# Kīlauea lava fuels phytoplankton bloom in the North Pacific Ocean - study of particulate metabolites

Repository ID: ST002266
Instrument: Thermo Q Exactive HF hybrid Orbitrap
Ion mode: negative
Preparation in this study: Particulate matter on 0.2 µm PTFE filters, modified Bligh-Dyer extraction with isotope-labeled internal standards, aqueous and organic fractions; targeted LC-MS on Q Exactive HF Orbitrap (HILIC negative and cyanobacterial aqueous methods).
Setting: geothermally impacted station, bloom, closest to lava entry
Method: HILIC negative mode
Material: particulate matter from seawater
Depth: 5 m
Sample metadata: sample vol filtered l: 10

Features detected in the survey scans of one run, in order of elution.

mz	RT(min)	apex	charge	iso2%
311.6981	9.10	7.6e4	-	-
121.0988	9.13	9.8e4	-	-
260.7808	9.13	6.7e4	-	-
258.7825	9.15	1.9e5	-	-
115.0390	9.15	9.3e4	-	-
137.9396	9.15	7.8e4	-	-
151.0253	9.15	7.8e4	-	-
252.8912	9.16	7.1e4	-	-
109.0396	9.18	1.4e5	-	-
118.9652	9.18	9.8e4	-	-
256.7845	9.18	8.0e4	-	-
233.1545	9.18	7.1e4	-	-
194.8996	9.18	5.6e4	-	-
102.9876	9.19	3.6e5	-	-
282.0847	9.19	2.9e5	-	-
117.0397	9.19	1.3e5	-	-
196.8974	9.19	9.2e4	-	-
87.0076	9.19	7.1e4	-	-
148.9610	9.22	2.4e5	-	-
61.0098	9.22	1.1e5	-	-
150.9372	9.22	8.1e4	-	-
98.0236	9.22	6.4e4	-	-
75.9934	9.24	3.6e5	-	-
206.9522	9.24	1.3e5	-	-
283.6374	9.24	8.3e4	-	-
560.8764	9.25	1.3e5	-	-
201.1127	9.25	1.2e5	-	-
214.8324	9.25	1.1e5	-	-
152.9704	9.25	8.8e4	-	-
61.1146	9.27	3.8e5	-	-
60.8695	9.27	3.4e5	-	-
268.0715	9.27	1.2e5	-	-
61.0053	9.27	9.8e4	-	-
242.1036	9.27	7.4e4	-	-
72.9919	9.27	7.2e4	-	-
211.2818	9.27	7.1e4	-	-
257.7338	9.28	3.6e5	-	-
259.7316	9.28	3.2e5	-	-
121.0284	9.28	1.7e5	-	-
190.9745	9.28	1.5e5	-	-
261.7296	9.28	1.4e5	-	-
160.9785	9.28	1.0e5	-	-
155.0012	9.28	7.1e4	-	-
125.8990	9.30	3.1e5	-	-
134.9596	9.30	2.5e5	-	-
165.0186	9.30	1.8e5	-	-
350.8675	9.30	1.6e5	-	-
133.9842	9.30	1.6e5	-	-
60.9474	9.30	1.3e5	-	-
127.8964	9.30	1.1e5	-	-
102.0549	9.30	8.3e4	-	-
191.9753	9.30	7.9e4	-	-
211.7860	9.31	1.6e5	-	-
134.9809	9.31	1.3e5	-	-
255.7358	9.31	1.3e5	-	-
217.7788	9.31	1.0e5	-	-
180.8123	9.33	2.8e5	-	-
213.7835	9.33	2.8e5	-	-
130.9827	9.33	5.7e4	-	-
215.7811	9.35	1.9e5	-	-
60.9667	9.35	1.5e5	-	-
61.0165	9.35	1.4e5	-	-
85.0283	9.35	1.2e5	-	-
283.6294	9.35	7.1e4	-	-
116.9275	9.36	2.1e5	-	-
60.9750	9.36	1.1e5	-	-
182.8101	9.36	6.9e4	-	-
412.1479	9.36	6.5e4	-	-
88.0028	9.36	5.9e4	-	-
61.0270	9.38	1.6e5	-	-
194.9054	9.38	1.3e5	-	-
138.0187	9.41	7.0e4	-	-
136.8766	9.42	1.1e5	-	-
166.9273	9.42	9.2e4	-	-
129.0911	9.42	6.2e4	-	-
117.0183	9.42	5.9e4	-	-
135.8938	9.44	1.6e5	-	-
210.9375	9.44	7.6e4	-	-
60.9797	9.44	7.5e4	-	-
171.1384	9.44	6.4e4	-	-
208.7892	9.44	5.2e4	-	-
293.1767	9.44	5.0e4	-	-
129.8918	9.45	2.8e5	-	-
173.8282	9.45	1.3e5	-	-
333.0194	9.45	8.7e4	-	-
148.1123	9.45	6.2e4	-	-
112.9981	9.47	5.1e4	-	-
138.8743	9.48	1.0e5	-	-
335.0176	9.48	1.0e5	-	-
254.0964	9.48	9.3e4	-	-
195.8106	9.48	7.5e4	-	-
87.0076	9.48	5.9e4	-	-
60.8694	9.50	2.8e5	-	-
170.8325	9.50	1.5e5	-	-
414.1637	9.50	1.4e5	-	-
299.0986	9.50	1.0e5	-	-
142.0694	9.50	9.9e4	-	-
181.0462	9.50	5.1e4	-	-
199.8046	9.50	4.5e4	-	-
197.8075	9.51	9.2e4	-	-
